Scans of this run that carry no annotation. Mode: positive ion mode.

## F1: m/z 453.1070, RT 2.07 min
131.049/90; 193.018/54; 205.018/77; 223.028/197; 241.038/301; 251.023/80; 259.049/111; 269.033/1000; 287.043/224; 353.069/91

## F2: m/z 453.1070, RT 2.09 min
131.049/105; 197.013/58; 205.018/92; 223.028/248; 241.038/335; 251.024/73; 259.049/139; 269.033/1000; 287.044/224; 353.069/119

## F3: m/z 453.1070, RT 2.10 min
131.049/103; 197.013/69; 211.029/74; 223.028/261; 241.038/329; 251.023/77; 259.049/144; 269.033/1000; 287.043/211; 353.070/102

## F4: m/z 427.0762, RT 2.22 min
170.996/135; 201.007/203; 219.018/165; 243.018/197; 261.028/1000; 265.023/196; 279.038/577; 291.039/276; 321.049/450; 427.076/192

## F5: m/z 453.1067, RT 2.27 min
131.050/55; 197.012/47; 205.019/63; 211.028/61; 223.028/155; 241.038/254; 251.024/60; 259.049/128; 269.033/1000; 287.044/190

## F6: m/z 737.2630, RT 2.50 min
114.092/74; 369.114/385; 391.137/227; 532.108/78; 543.123/74; 553.189/1000; 553.270/94; 579.749/73; 657.030/85; 737.260/931

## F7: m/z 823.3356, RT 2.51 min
207.063/99; 239.089/116; 391.136/198; 423.162/1000; 444.525/31; 685.044/33

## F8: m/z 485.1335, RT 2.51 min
121.066/37; 131.050/39; 149.060/41; 241.038/68; 269.033/1000; 285.083/37; 287.044/222; 301.059/131; 371.081/32

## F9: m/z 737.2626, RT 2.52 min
149.060/86; 337.726/77; 369.115/320; 387.128/73; 391.135/201; 509.782/65; 553.189/1000; 601.541/74; 636.817/83; 737.261/833

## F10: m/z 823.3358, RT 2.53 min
156.048/32; 183.851/42; 207.063/96; 239.089/132; 315.125/36; 391.137/154; 423.162/1000

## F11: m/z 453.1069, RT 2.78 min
131.049/99; 197.011/51; 205.017/97; 223.028/215; 241.038/293; 251.023/75; 259.049/103; 269.033/1000; 287.043/233; 353.069/81

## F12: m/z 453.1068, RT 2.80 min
131.049/102; 205.017/95; 223.028/247; 241.038/300; 251.022/89; 259.049/133; 269.033/1000; 287.044/233; 353.069/112; 371.082/67

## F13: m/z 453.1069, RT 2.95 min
131.049/79; 197.012/50; 205.018/70; 211.028/53; 223.028/234; 241.038/320; 251.023/69; 259.048/91; 269.033/1000; 287.044/209

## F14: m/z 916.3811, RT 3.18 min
68.901/44; 121.065/137; 131.049/464; 149.060/1000; 167.070/352; 173.045/65; 251.111/57; 297.112/97; 315.125/87

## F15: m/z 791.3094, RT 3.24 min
135.888/53; 207.062/123; 225.202/68; 292.688/53; 391.137/1000; 423.163/722; 575.211/622; 607.235/622; 759.284/150; 791.308/669

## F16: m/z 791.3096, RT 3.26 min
207.062/92; 231.163/58; 239.087/74; 266.844/64; 391.136/1000; 423.163/653; 575.208/711; 607.237/731; 759.286/172; 791.311/682

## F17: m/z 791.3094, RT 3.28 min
115.076/67; 207.063/189; 280.072/68; 391.136/1000; 423.162/742; 575.210/755; 607.236/771; 661.240/75; 759.280/204; 791.308/739

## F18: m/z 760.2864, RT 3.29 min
207.064/27; 303.050/273; 304.053/240; 391.136/210; 392.138/190; 465.102/64; 466.106/94; 575.208/109; 576.213/399; 760.286/1000

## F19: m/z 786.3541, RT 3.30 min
121.065/280; 149.060/1000; 163.076/131; 167.070/766; 181.086/99; 269.117/133; 297.113/111; 315.123/173; 337.723/104; 745.754/76

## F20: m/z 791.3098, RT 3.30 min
207.062/104; 391.136/1000; 423.162/677; 513.326/70; 575.209/585; 607.237/667; 623.782/63; 759.281/148; 778.455/69; 791.308/687

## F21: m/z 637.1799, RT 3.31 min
131.049/68; 223.028/111; 241.038/150; 269.033/1000; 287.043/216; 327.056/65; 337.664/72; 345.066/110; 353.068/183; 371.079/248

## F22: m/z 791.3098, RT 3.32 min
207.063/163; 220.971/50; 257.806/57; 278.109/55; 391.136/1000; 423.162/671; 575.209/540; 607.237/748; 759.275/96; 791.309/866

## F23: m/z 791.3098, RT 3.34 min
207.063/86; 239.089/78; 337.741/112; 391.137/1000; 423.163/760; 547.789/102; 575.209/748; 607.236/692; 759.275/124; 791.309/745

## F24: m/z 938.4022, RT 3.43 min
121.065/370; 131.049/156; 149.060/1000; 167.070/879; 269.118/108; 287.126/73; 297.113/188; 315.122/292; 333.130/91; 745.784/83

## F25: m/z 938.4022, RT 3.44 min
121.065/255; 131.049/187; 149.060/1000; 167.070/823; 269.117/133; 287.128/97; 297.112/122; 315.122/273; 333.133/64; 337.745/99

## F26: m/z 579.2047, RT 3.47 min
207.062/29; 233.079/50; 337.716/41; 337.751/54; 356.321/27; 369.114/111; 395.130/808; 395.177/49; 483.228/27; 579.204/1000

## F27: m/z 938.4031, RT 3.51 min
121.065/310; 131.049/162; 149.060/1000; 167.070/762; 251.108/70; 269.116/120; 287.128/96; 297.112/156; 315.123/203; 333.133/70

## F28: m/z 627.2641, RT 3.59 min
177.821/50; 247.737/50; 369.117/157; 443.190/510; 479.492/64; 519.317/59; 553.185/481; 569.351/58; 581.879/53; 627.261/1000

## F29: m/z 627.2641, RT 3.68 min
107.973/62; 159.844/61; 337.729/148; 337.767/83; 369.115/499; 387.123/80; 443.189/760; 553.189/303; 627.262/1000

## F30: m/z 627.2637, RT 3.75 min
60.955/25; 64.018/26; 132.168/35; 349.336/36; 369.116/400; 443.188/417; 454.509/40; 538.075/39; 553.189/338; 627.263/1000

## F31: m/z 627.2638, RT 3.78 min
68.045/33; 68.964/33; 234.896/44; 366.165/35; 369.115/557; 385.113/37; 387.125/145; 443.188/324; 553.190/350; 627.263/1000

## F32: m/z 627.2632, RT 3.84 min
84.901/28; 203.053/49; 337.655/49; 337.691/40; 369.115/518; 387.124/157; 443.187/220; 447.199/39; 553.188/358; 627.262/1000

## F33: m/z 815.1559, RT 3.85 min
219.018/119; 237.028/99; 283.013/158; 301.023/97; 319.033/106; 327.038/179; 345.050/109; 409.044/109; 427.055/1000; 445.066/87

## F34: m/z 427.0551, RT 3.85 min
219.017/463; 237.028/484; 265.001/154; 283.012/1000; 301.024/572; 319.034/143; 327.038/379; 345.048/180; 409.042/153; 427.055/326

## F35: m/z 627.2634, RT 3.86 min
242.092/22; 316.241/23; 369.070/34; 369.115/539; 387.125/81; 443.189/212; 447.197/46; 553.189/394; 627.262/1000

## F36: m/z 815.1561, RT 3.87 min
219.018/92; 283.014/199; 319.034/134; 327.038/118; 345.053/90; 427.054/1000; 445.068/98; 574.753/79

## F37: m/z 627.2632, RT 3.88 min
183.145/35; 303.049/38; 369.115/355; 387.125/59; 443.188/251; 447.199/97; 524.023/32; 553.190/597; 553.271/51; 627.263/1000

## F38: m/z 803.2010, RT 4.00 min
207.064/42; 317.084/287; 369.116/153; 483.146/39; 501.158/1000; 619.123/159; 747.122/45; 803.198/721

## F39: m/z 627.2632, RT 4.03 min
149.060/59; 167.072/33; 203.053/35; 337.736/38; 369.116/512; 387.128/95; 443.190/269; 447.199/57; 553.189/433; 627.263/1000

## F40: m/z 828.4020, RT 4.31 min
121.065/280; 131.049/142; 149.060/1000; 167.070/711; 205.123/190; 223.133/164; 269.117/49; 287.127/70; 297.112/107; 315.123/172

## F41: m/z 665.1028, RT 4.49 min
219.018/119; 237.028/143; 361.023/481; 379.035/145; 403.033/85; 457.045/72; 487.053/333; 505.063/118; 517.065/163; 619.098/1000

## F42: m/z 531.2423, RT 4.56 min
63.930/56; 94.884/69; 96.113/65; 98.964/68; 100.975/65; 337.783/156; 369.118/197; 531.238/1000

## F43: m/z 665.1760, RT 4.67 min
219.018/96; 237.028/245; 457.116/120; 460.108/101; 475.128/1000; 503.118/70; 536.992/69; 559.144/94; 619.166/144; 665.175/160

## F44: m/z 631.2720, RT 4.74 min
137.060/198; 167.070/180; 168.074/71; 207.063/111; 337.773/119; 337.809/99; 391.136/218; 447.199/767; 557.202/95; 631.272/1000

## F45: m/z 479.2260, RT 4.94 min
207.063/60; 221.078/59; 239.089/84; 295.150/158; 337.780/70; 337.817/57; 379.888/37; 405.150/91; 447.199/146; 479.226/1000

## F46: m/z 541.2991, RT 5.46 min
177.088/81; 195.100/54; 207.099/202; 283.151/170; 301.161/27; 337.849/56; 337.898/31; 383.473/26; 453.243/52; 541.299/1000

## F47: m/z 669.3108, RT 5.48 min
74.078/26; 86.121/22; 88.122/32; 90.065/25; 441.172/202; 469.204/120; 669.309/1000

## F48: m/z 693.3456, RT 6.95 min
75.018/37; 109.073/45; 168.169/45; 465.207/153; 469.202/276; 595.464/56; 628.024/58; 693.345/1000

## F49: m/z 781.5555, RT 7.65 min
184.073/1000; 185.077/147; 781.555/159

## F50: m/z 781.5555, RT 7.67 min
184.073/1000; 185.077/153; 781.555/158

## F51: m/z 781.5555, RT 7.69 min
184.073/1000; 185.077/149; 781.554/154

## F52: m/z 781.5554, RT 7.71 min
184.073/1000; 185.077/152; 781.554/157

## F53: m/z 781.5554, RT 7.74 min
184.073/1000; 185.077/164; 781.554/155

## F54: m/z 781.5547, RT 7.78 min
184.073/1000; 185.077/157; 186.078/30; 781.554/150

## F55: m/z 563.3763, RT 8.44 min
131.107/36; 177.088/1000; 193.119/124; 207.099/917; 223.130/459; 253.141/623; 283.151/190; 299.182/37; 329.193/141; 369.224/49

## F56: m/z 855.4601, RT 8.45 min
282.980/293; 300.990/237; 313.274/138; 317.178/125; 335.258/119; 577.236/773; 595.245/201; 599.220/823; 617.230/110; 855.459/1000

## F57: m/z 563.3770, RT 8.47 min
131.107/58; 177.088/1000; 193.121/93; 207.099/923; 223.130/455; 253.141/623; 283.151/169; 329.194/110; 369.225/58; 471.157/60

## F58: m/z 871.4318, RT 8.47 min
298.952/228; 313.273/719; 333.150/1000; 335.258/450; 354.978/219; 372.989/574; 533.254/253; 593.279/324; 611.216/570; 615.191/200

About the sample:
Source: Aucuba japonica
Mass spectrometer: Orbitrap Fusion
Material: leaf
Setting: botanical garden, adult live plants
Dataset: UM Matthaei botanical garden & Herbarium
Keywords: Plant peptides
